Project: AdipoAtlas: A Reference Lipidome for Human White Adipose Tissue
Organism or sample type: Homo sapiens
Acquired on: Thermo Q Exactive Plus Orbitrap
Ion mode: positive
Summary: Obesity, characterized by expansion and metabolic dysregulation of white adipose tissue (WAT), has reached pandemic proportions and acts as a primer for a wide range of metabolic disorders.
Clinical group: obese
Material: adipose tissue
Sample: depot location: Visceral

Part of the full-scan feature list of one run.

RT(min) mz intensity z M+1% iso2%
4.81 163.098 4.4e6 - - -
4.83 214.090 5.3e7 - - -
4.92 157.975 1.2e7 1 4 38
4.92 158.013 8.7e6 1 5 -
4.92 450.321 6.0e6 1 27 4
4.92 199.999 4.1e6 1 6 18
4.92 443.273 3.9e6 2 42 -
4.93 199.001 3.0e7 1 7 39
4.93 181.028 1.5e7 1 7 1
4.93 199.039 6.0e6 1 7 -
4.93 165.051 5.2e6 1 6 15
4.93 183.062 3.7e6 1 5 13
4.96 158.027 4.5e6 - - -
5.02 157.975 1.1e7 - - -
5.02 158.013 9.5e6 1 5 -
5.02 159.970 4.4e6 - - -
5.07 158.013 1.1e7 - - -
5.07 170.190 5.4e6 1 12 -
5.11 159.970 4.9e6 1 5 -
5.22 165.051 4.2e6 - - -
5.23 199.039 6.4e6 - - -
5.25 214.090 5.4e7 - - -
5.28 158.013 1.1e7 1 5 -
5.28 159.970 4.2e6 - - -
5.29 181.028 1.1e7 1 6 1
5.29 200.997 9.3e6 1 7 17
5.29 165.051 4.0e6 - - -
5.38 157.975 1.0e7 1 4 37
5.38 158.013 9.0e6 1 4 -
5.43 199.001 2.0e7 1 7 40
5.43 181.028 1.0e7 1 7 -
5.43 199.039 4.8e6 1 7 -
5.43 165.051 3.7e6 1 13 -
5.47 199.001 2.0e7 - - -
5.55 466.329 2.8e7 1 25 3
5.55 159.970 4.0e6 - - -
5.59 163.098 5.1e6 1 9 -
5.63 200.997 7.4e6 1 7 15
5.64 438.298 7.0e7 - - -
5.64 464.314 3.7e7 1 25 3
5.64 157.975 8.1e6 - - -
5.64 158.013 6.7e6 - - -
5.65 158.027 4.7e6 1 8 -
5.67 439.301 1.6e7 1 12 1
5.67 460.280 5.6e6 1 22 -
5.70 199.001 2.1e7 1 7 40
5.70 199.039 4.0e6 - - -
5.71 181.028 1.4e7 1 7 -
5.71 482.324 8.0e6 1 26 4
5.71 480.309 5.2e6 1 23 -
5.71 165.051 4.1e6 1 15 14
5.76 163.098 4.8e6 1 9 -
5.80 199.001 1.8e7 1 6 40
5.80 438.298 1.6e7 1 21 3
5.80 181.028 9.1e6 - - -
5.80 157.975 8.6e6 1 4 37
5.80 158.013 7.1e6 1 4 -
5.80 454.293 5.8e6 1 21 -
5.80 199.039 4.1e6 1 6 -
5.85 502.292 4.0e6 1 28 -
5.87 158.012 5.7e6 - - -
5.89 482.324 3.3e7 1 26 4
5.89 480.309 1.7e7 1 25 -
5.89 265.204 1.6e7 2 33 -
5.89 487.352 4.7e6 1 26 4
5.90 198.185 5.2e6 - - -
5.92 529.400 8.2e6 1 33 7
5.94 343.295 1.1e7 1 20 -
5.94 157.975 7.3e6 - - -
5.95 214.090 6.9e7 - - -
5.96 487.389 4.8e6 1 32 -
6.00 158.027 5.1e6 - - -
6.02 454.293 2.3e7 1 23 3
6.05 181.028 7.9e6 1 7 -
6.05 476.275 5.9e6 1 22 3
6.06 180.978 4.0e6 1 5 -
6.07 262.981 6.5e6 1 6 -
6.07 344.984 6.1e6 1 8 -
6.11 269.004 5.0e6 - - -
6.12 187.999 1.4e7 - - -
6.12 268.991 5.0e6 - - -
6.14 597.011 1.6e8 - - -
6.14 679.013 1.2e8 1 18 -
6.14 720.015 1.4e7 1 12 -
6.14 802.018 1.3e7 - - -
6.14 884.021 9.4e6 1 27 -
6.14 926.026 9.3e6 - - -
6.14 435.009 8.1e6 1 11 -
6.14 966.024 6.7e6 - - -
6.14 843.521 6.4e6 - - -
6.14 802.519 6.0e6 - - -
6.14 761.518 5.3e6 - - -
6.14 1171.032 5.3e6 1 40 6
6.14 1048.027 5.3e6 - - -
6.14 720.517 4.8e6 1 15 -
6.14 845.024 4.0e6 - - -
6.15 236.071 1.2e7 - - -
6.16 215.093 4.6e6 - - -
6.16 158.027 4.2e6 - - -
6.18 268.998 9.5e8 1 6 1
6.18 186.995 3.9e8 1 5 -
6.18 433.004 3.6e8 1 11 -
6.18 351.001 3.4e8 1 8 1
6.18 515.008 2.9e8 1 12 3
6.18 638.012 6.6e6 - - -
6.19 761.016 8.4e7 1 19 5
6.19 843.019 6.8e7 1 20 -
6.19 925.022 3.9e7 - - -
6.19 1007.025 2.6e7 1 30 -
6.19 598.014 2.4e7 1 22 -
6.19 1089.029 1.3e7 1 28 9
6.19 681.018 5.2e6 1 14 -
6.19 500.992 5.2e6 1 15 -
6.19 884.522 5.0e6 - - -
6.19 336.986 4.1e6 - - -
6.20 254.983 9.4e6 - - -
6.20 418.989 5.4e6 1 10 -
6.20 925.524 4.1e6 - - -
6.20 582.995 4.1e6 1 18 -
6.23 236.071 1.2e7 1 13 -
6.24 584.983 5.7e6 1 12 -
6.24 543.982 4.2e6 - - -
6.25 814.572 6.5e6 1 45 -
6.25 284.972 5.6e6 - - -
6.27 187.999 1.1e7 - - -
6.31 284.972 5.6e6 - - -
6.32 870.559 4.5e6 1 52 16
6.34 158.027 4.5e6 - - -
6.35 262.981 4.8e6 - - -
6.36 832.582 2.2e7 1 51 9
6.36 810.601 2.1e7 1 48 13
6.36 788.556 1.8e7 1 48 10
6.36 766.574 1.7e7 1 45 10
6.36 830.567 1.3e7 1 58 -
6.36 808.585 1.2e7 1 48 -
6.36 806.569 5.6e6 1 51 -
6.36 828.551 5.5e6 1 63 -
6.36 914.585 5.4e6 1 61 15
6.40 158.027 4.1e6 - - -
6.42 433.004 7.7e6 1 10 -
6.43 810.600 2.7e7 1 50 -
6.43 832.582 1.8e7 1 48 -
6.43 351.001 1.0e7 - - -
6.43 830.567 9.1e6 1 58 -
6.43 886.554 7.5e6 1 50 -
6.43 828.551 6.9e6 1 52 -
6.43 515.008 4.5e6 1 13 -
6.43 767.577 3.9e6 - - -
6.45 782.569 8.2e7 1 46 -
6.45 804.551 4.6e7 1 48 -
6.45 768.590 1.5e7 1 47 -
6.45 790.572 8.3e6 1 50 -
6.45 770.607 7.6e6 1 54 20
6.45 794.606 7.5e6 1 50 -
6.45 780.553 7.3e6 1 50 -
6.45 792.589 5.3e6 1 49 -
6.45 816.587 3.7e6 1 51 -
6.48 284.972 5.1e6 1 7 7
6.48 820.525 4.5e6 1 48 -
6.50 812.616 1.2e7 1 48 16
6.50 834.599 4.7e6 1 51 -
6.51 742.574 3.8e7 1 48 -
6.51 764.556 1.5e7 1 44 -
6.51 744.591 1.4e7 1 46 12
6.51 766.574 7.5e6 - - -
6.51 158.027 4.4e6 - - -
6.55 806.566 1.3e7 1 56 -
6.56 199.001 5.3e6 - - -
6.59 786.600 1.0e8 1 47 26
6.59 784.585 5.9e7 1 48 -
6.60 808.582 2.3e7 1 50 -
6.62 186.995 3.7e6 - - -
6.63 158.027 4.6e6 1 8 -
6.63 716.558 4.3e6 - - -
6.67 760.584 2.9e8 - - -
6.67 758.569 2.5e8 1 47 -
6.67 780.551 3.4e7 1 49 -
6.67 782.567 3.3e7 1 48 -
6.67 762.591 3.0e7 1 15 2
6.67 770.605 8.2e6 - - -
6.70 214.090 6.6e7 1 0 4
6.70 158.027 4.3e6 - - -
6.70 761.588 1.2e8 - - -
6.70 718.574 9.4e6 1 41 10
6.70 198.185 4.2e6 - - -
6.70 771.608 3.9e6 - - -
6.71 753.613 8.8e7 1 44 11
6.71 775.594 1.1e7 1 43 11
6.71 746.570 6.3e6 1 48 -
6.71 772.621 6.2e6 1 47 -
6.71 752.607 5.6e6 - - -
6.75 732.553 8.6e7 1 44 -
6.75 744.590 1.4e7 1 47 -
6.75 746.606 1.3e7 1 41 9
6.75 754.535 1.2e7 1 42 -
6.75 730.538 8.7e6 1 40 3
6.76 734.569 1.0e8 1 43 11
6.76 756.552 1.6e7 1 47 -
6.76 199.001 4.3e6 - - -
6.81 720.554 6.3e6 1 42 9
6.83 706.538 3.2e7 1 43 10
6.83 253.128 5.0e6 1 9 -
6.83 270.155 4.8e6 1 9 -
6.83 704.522 4.6e6 1 41 -
6.83 720.590 1.3e7 1 44 10
6.83 199.001 7.4e6 1 7 39
6.83 275.110 5.3e6 1 9 -
6.83 782.567 5.3e6 1 49 -
6.83 718.574 4.7e6 - - -
6.83 181.028 4.7e6 1 8 -
6.83 728.520 4.3e6 1 46 -
6.83 780.551 4.3e6 - - -
6.83 786.600 4.1e6 1 48 -
6.94 214.090 6.3e7 - - -
6.95 158.027 5.3e6 - - -
6.95 163.098 4.5e6 1 9 -
7.09 158.027 4.0e6 - - -
7.14 181.029 7.0e6 1 6 -
7.14 199.001 7.0e6 1 7 41
7.14 186.996 3.9e6 1 4 -
7.17 214.090 6.4e7 - - -
7.17 158.027 5.5e6 - - -
7.21 181.029 6.5e6 1 7 -
7.21 199.001 7.1e6 - - -
7.27 181.029 5.0e6 - - -
7.28 314.181 8.8e6 1 13 1
7.28 319.137 4.1e6 1 14 -
7.31 214.090 5.7e7 - - -
7.35 214.090 5.0e7 - - -
7.37 181.029 6.3e6 - - -
7.37 199.001 5.7e6 - - -
7.37 198.185 5.3e6 1 13 -
7.45 214.090 5.9e7 - - -
7.52 163.098 4.5e6 - - -
7.57 181.028 5.6e6 - - -
7.59 214.090 5.0e7 - - -
7.65 199.001 5.5e6 1 7 40
7.68 811.669 1.7e7 1 53 -
7.69 813.684 4.1e7 1 51 -
7.69 799.669 5.1e6 1 51 -
7.69 835.666 4.5e6 1 52 10
7.73 785.653 1.5e7 1 50 -
7.73 705.590 1.3e7 1 43 10
7.73 815.694 5.5e6 1 58 15
7.73 801.685 4.4e6 1 51 13
7.74 214.090 6.3e7 - - -
7.77 787.668 2.8e7 1 48 -
7.77 738.647 1.9e7 1 45 11
7.77 757.621 6.0e6 1 50 -
7.82 214.090 6.5e7 - - -
7.82 158.027 5.8e6 - - -
7.82 163.098 3.9e6 - - -
7.84 181.028 4.5e6 - - -
7.85 787.669 1.9e7 1 50 13
7.85 759.637 1.8e7 1 47 11
7.85 729.590 6.9e6 1 43 -
7.85 815.700 6.3e6 1 53 14
7.85 801.684 4.4e6 1 49 14
7.88 163.098 4.2e6 1 9 -
7.91 731.606 2.9e7 1 45 11
7.91 358.207 5.8e6 1 17 -
7.91 717.590 5.1e6 1 44 11
7.92 725.556 1.1e7 1 44 9
7.92 184.073 6.2e6 1 5 -
7.96 703.574 2.6e8 1 44 11
7.96 701.559 2.5e7 1 43 -
7.96 725.556 1.3e7 1 41 -
7.97 198.185 5.7e6 - - -
7.97 184.073 5.5e6 - - -
7.97 199.001 4.5e6 - - -
7.98 689.559 1.0e7 1 42 9
8.04 675.543 2.1e7 1 38 8
8.04 426.357 3.7e6 1 26 3
8.09 214.090 5.4e7 - - -
8.10 199.001 4.7e6 - - -
8.12 647.512 4.5e7 1 39 8
8.12 199.001 5.5e6 - - -
8.12 506.361 5.2e6 1 28 -
8.12 181.028 5.2e6 - - -
8.12 669.494 4.5e6 1 39 7
8.15 158.027 4.6e6 - - -
8.16 214.090 6.2e7 - - -
8.18 403.361 1.0e7 1 25 -
8.18 400.342 4.3e6 1 25 3
8.23 524.371 2.7e7 1 29 4
8.23 480.345 2.1e7 1 26 3
8.23 529.400 1.3e7 1 26 4
8.23 522.356 1.0e7 1 29 -
8.28 480.345 1.9e7 1 27 4
8.28 529.400 1.6e7 1 28 5
8.28 524.371 1.6e7 1 29 5
8.28 522.356 1.5e7 1 28 -
8.28 199.001 6.0e6 - - -
8.33 381.367 8.9e6 1 23 2
8.33 520.340 7.7e6 1 29 -
8.33 181.029 6.5e6 1 6 -
8.33 198.185 5.6e6 - - -
8.36 163.098 4.2e6 - - -
8.37 496.340 8.4e7 1 28 4
8.37 518.322 7.7e6 1 25 3
8.41 544.339 1.1e7 1 30 -
8.42 524.371 1.5e8 1 29 -
8.42 546.354 1.4e7 1 26 4
8.42 199.001 4.0e6 - - -
8.42 158.027 6.9e6 - - -
8.42 163.098 5.6e6 - - -
8.44 526.377 6.7e6 - - -
8.45 551.381 4.8e6 1 29 5
8.46 529.399 6.7e7 1 28 4
8.46 522.356 6.0e7 1 30 -
8.46 199.001 4.3e6 - - -
8.46 528.393 4.1e6 - - -
8.49 163.098 4.2e6 1 9 -
8.52 510.356 5.7e6 1 29 4
8.55 520.340 3.0e7 1 28 3
8.56 496.340 3.2e8 1 27 4
8.56 991.672 3.7e6 1 48 -
8.59 214.090 6.7e7 1 0 -
8.59 158.027 5.1e6 - - -
8.63 518.322 1.5e7 1 26 3
8.63 199.001 5.1e6 - - -
8.64 494.324 1.4e7 1 25 12
8.65 482.324 5.9e6 1 25 -
8.72 158.027 6.4e6 1 7 -
8.80 214.090 6.8e7 - - -
8.84 508.377 6.7e6 1 27 3
8.84 181.029 6.4e6 1 6 -
8.84 199.001 5.1e6 1 6 -
9.00 482.361 7.3e6 1 24 4
9.06 163.098 4.7e6 1 8 -
9.09 181.029 5.3e6 1 6 -
9.09 199.001 5.2e6 1 7 41
9.13 214.090 7.3e7 - - -
9.13 163.098 4.7e6 1 9 -
9.16 199.001 4.5e6 - - -
9.17 158.027 5.0e6 - - -
9.21 181.029 5.6e6 1 7 -
9.28 198.185 6.0e6 - - -
9.29 199.001 5.3e6 1 7 39
9.31 163.098 4.0e6 - - -
9.34 181.029 6.9e6 1 6 -
9.36 214.090 5.2e7 - - -
9.38 158.027 6.5e6 - - -
9.41 163.098 5.4e6 1 8 -
9.41 216.085 3.7e6 - - -
9.44 181.029 5.4e6 - - -
9.55 214.090 7.0e7 - - -
9.59 163.098 4.3e6 - - -
9.69 199.001 5.1e6 - - -
9.70 163.098 4.6e6 1 10 -
9.76 214.090 6.3e7 - - -
9.83 214.090 6.0e7 - - -
9.84 235.238 4.5e7 1 14 1
9.84 199.001 5.2e6 1 7 -
9.85 181.029 5.7e6 - - -
9.91 214.090 7.8e7 - - -
9.93 235.238 4.0e7 1 13 1
9.94 181.029 5.7e6 - - -
10.00 163.098 4.5e6 - - -
10.02 214.090 7.1e7 - - -
10.06 199.001 4.9e6 - - -
10.09 214.090 6.4e7 - - -
10.14 163.098 4.8e6 - - -
10.15 158.027 6.6e6 - - -
10.22 214.090 6.4e7 - - -
10.23 199.001 5.3e6 - - -
10.27 181.029 6.6e6 1 6 1
10.28 163.098 4.5e6 1 8 -
10.38 214.090 8.1e7 - - -
10.46 158.027 7.0e6 - - -
10.47 163.098 4.4e6 - - -
10.53 214.090 6.2e7 - - -
10.57 163.098 3.9e6 1 9 -
10.62 214.090 6.0e7 - - -
10.62 158.027 5.1e6 - - -
10.64 199.001 5.3e6 1 8 38
10.65 181.029 6.3e6 - - -
10.72 214.090 6.8e7 - - -
10.81 214.090 7.1e7 - - -
10.81 158.027 5.8e6 - - -
10.88 181.029 4.3e6 - - -
10.99 181.029 5.6e6 - - -
10.99 199.001 5.0e6 - - -
11.01 158.027 5.0e6 - - -
11.04 158.027 4.4e6 - - -
11.08 214.090 7.3e7 - - -
11.12 181.029 6.1e6 1 7 1
11.16 163.098 4.3e6 1 10 -
11.27 214.090 6.8e7 - - -
11.29 204.123 3.9e6 1 10 -
11.32 214.090 7.0e7 - - -
11.39 163.098 3.9e6 1 9 -
11.44 199.001 5.4e6 - - -
11.44 181.029 5.2e6 - - -
11.47 214.090 6.2e7 - - -
11.47 158.027 5.4e6 - - -
11.56 181.029 4.6e6 - - -
11.65 181.029 4.2e6 - - -
11.70 198.185 6.2e6 - - -
11.72 214.090 7.6e7 - - -
